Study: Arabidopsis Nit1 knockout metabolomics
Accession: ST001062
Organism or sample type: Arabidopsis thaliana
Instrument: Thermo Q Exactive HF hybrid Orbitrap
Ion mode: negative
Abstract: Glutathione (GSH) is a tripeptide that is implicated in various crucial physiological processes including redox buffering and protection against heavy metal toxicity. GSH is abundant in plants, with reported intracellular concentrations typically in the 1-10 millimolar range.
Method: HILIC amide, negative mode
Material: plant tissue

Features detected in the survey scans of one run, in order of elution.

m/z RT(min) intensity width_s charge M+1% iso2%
222.874 11.07 5.4e5 87 - - -
101.023 11.11 8.8e5 2 - - -
96.968 11.15 6.9e5 2 - - -
112.984 11.17 5.8e5 7 1 2 -
132.867 11.17 2.7e5 10 - - -
112.985 11.18 5.0e5 4 - - -
101.023 11.19 8.8e5 7 - - -
112.985 11.28 5.4e5 3 - - -
101.023 11.29 7.4e5 5 - - -
112.985 11.38 5.4e5 3 - - -
128.034 11.40 1.7e6 43 - - -
96.968 11.40 6.5e5 13 - - -
101.023 11.43 6.2e5 2 - - -
101.023 11.48 9.0e5 31 - - -
112.985 11.49 5.1e5 4 - - -
133.013 11.50 6.6e5 15 - - -
168.886 11.55 1.3e6 39 - - -
146.938 11.62 5.3e5 68 - - -
96.969 11.69 5.2e5 3 - - -
180.973 11.70 1.0e6 37 - - -
178.977 11.70 6.9e5 42 1 5 -
206.972 11.70 4.8e5 39 - - -
190.928 11.70 6.8e5 98 - - -
154.973 11.70 3.1e5 20 - - -
168.886 11.72 1.4e6 11 - - -
154.973 11.79 3.0e5 15 - - -
122.893 11.80 3.2e5 115 - - -
195.906 11.81 2.7e6 94 - - -
133.013 11.82 6.8e5 7 - - -
170.883 11.82 4.9e5 111 - - -
103.919 11.82 3.3e5 54 - - -
239.904 11.83 1.4e6 92 - - -
96.968 11.84 5.0e5 2 - - -
242.899 11.88 4.0e5 90 - - -
132.867 11.88 3.0e5 5 - - -
212.884 11.90 7.0e5 113 - - -
213.916 11.90 3.0e5 91 - - -
132.867 11.95 3.0e5 3 - - -
96.968 11.96 5.0e5 14 - - -
216.877 11.98 3.5e6 117 - - -
101.023 12.00 6.4e5 3 - - -
186.897 12.02 3.3e5 112 - - -
168.886 12.06 1.5e6 65 - - -
128.034 12.11 1.7e6 6 - - -
133.013 12.11 7.4e5 3 - - -
103.919 12.14 2.7e5 6 - - -
96.969 12.15 4.1e5 2 - - -
133.013 12.17 8.1e5 12 - - -
146.938 12.18 3.2e5 37 - - -
128.034 12.20 1.6e6 5 - - -
191.855 12.24 2.9e5 172 - - -
128.034 12.25 1.8e6 2 - - -
101.023 12.25 8.3e5 16 - - -
132.867 12.25 3.2e5 5 - - -
112.985 12.26 5.7e5 3 - - -
128.034 12.28 1.8e6 2 - - -
96.968 12.28 4.1e5 4 - - -
101.023 12.29 8.6e5 15 - - -
112.985 12.31 5.3e5 2 1 2 -
96.968 12.31 4.1e5 9 - - -
91.002 12.34 2.1e6 198 - - -
141.867 12.44 2.8e5 34 - - -
132.867 12.48 2.8e5 12 - - -
128.034 12.50 1.8e6 15 - - -
128.034 12.57 1.8e6 6 - - -
96.968 12.63 3.6e5 17 - - -
133.013 12.64 8.5e5 25 - - -
112.985 12.65 4.9e5 2 - - -
112.984 12.69 5.9e5 5 - - -
101.023 12.71 7.5e5 10 - - -
128.034 12.71 1.8e6 5 - - -
112.984 12.79 5.5e5 10 - - -
101.023 12.79 5.7e5 2 - - -
96.968 12.82 3.2e5 5 - - -
133.013 12.85 8.9e5 14 - - -
112.984 12.89 5.3e5 11 - - -
101.023 12.91 7.4e5 9 - - -
112.985 12.98 5.1e5 3 - - -
128.034 12.99 2.0e6 17 - - -
128.034 13.01 2.0e6 3 - - -
112.985 13.09 4.7e5 2 - - -
101.023 13.16 5.8e5 3 - - -
101.023 13.18 6.6e5 13 - - -
112.984 13.20 5.3e5 5 - - -
168.886 13.22 5.2e5 30 - - -
112.984 13.29 4.9e5 26 - - -
245.895 13.32 4.9e5 194 - - -
133.013 13.35 8.1e5 31 - - -
128.034 13.36 1.9e6 7 - - -
128.034 13.40 1.9e6 3 - - -
231.943 13.41 1.2e6 113 - - -
316.921 13.41 5.8e5 90 - - -
401.899 13.41 3.7e5 70 - - -
128.034 13.56 2.0e6 11 - - -
243.899 13.56 1.2e6 197 - - -
101.023 13.56 6.4e5 6 - - -
100.932 13.56 3.1e5 2 - - -
116.927 13.62 2.7e5 6 - - -
100.932 13.63 2.9e5 4 - - -
100.932 13.69 3.2e5 3 - - -
128.034 13.71 1.9e6 8 - - -
116.927 13.75 3.0e5 8 - - -
128.034 13.82 2.0e6 11 - - -
265.912 13.82 3.4e5 80 - - -
101.023 13.90 5.6e5 17 - - -
100.932 13.90 4.4e5 5 - - -
116.927 13.97 3.9e5 15 - - -
133.013 14.01 5.5e5 26 - - -
112.985 14.09 3.3e5 3 - - -
134.894 14.14 2.7e5 3 - - -
119.946 14.22 2.7e5 2 - - -
115.920 14.25 2.7e5 4 - - -
112.985 14.27 4.0e5 13 - - -
161.913 14.27 3.3e5 51 - - -
128.034 14.29 2.0e6 19 - - -
162.939 14.29 7.6e5 83 - - -
134.894 14.29 3.3e5 11 - - -
115.920 14.29 3.0e5 2 - - -
119.946 14.34 3.9e5 7 - - -
144.923 14.34 3.4e5 5 - - -
161.913 14.34 3.0e5 12 - - -
115.920 14.36 4.1e5 5 - - -
112.984 14.38 4.7e5 6 - - -
144.923 14.40 3.9e5 3 - - -
112.985 14.47 4.7e5 8 - - -
128.034 14.49 2.1e6 7 - - -
112.985 14.53 4.3e5 2 - - -
134.894 14.53 3.6e5 2 - - -
115.920 14.56 6.3e5 12 - - -
112.985 14.56 4.1e5 3 - - -
144.923 14.57 6.0e5 11 - - -
115.920 14.60 7.0e5 2 - - -
115.920 14.62 7.0e5 2 - - -
101.933 14.69 2.8e5 5 - - -
115.920 14.75 7.5e5 7 - - -
101.933 14.78 2.7e5 4 - - -
128.034 14.80 2.3e6 14 - - -
144.923 14.80 7.4e5 14 - - -
134.894 14.80 4.0e5 13 - - -
119.946 14.82 7.1e5 25 - - -
112.985 14.82 4.1e5 3 - - -
112.985 14.87 4.4e5 7 - - -
101.933 14.88 2.9e5 7 - - -
101.933 14.93 3.1e5 5 - - -
133.013 14.94 5.9e5 8 - - -
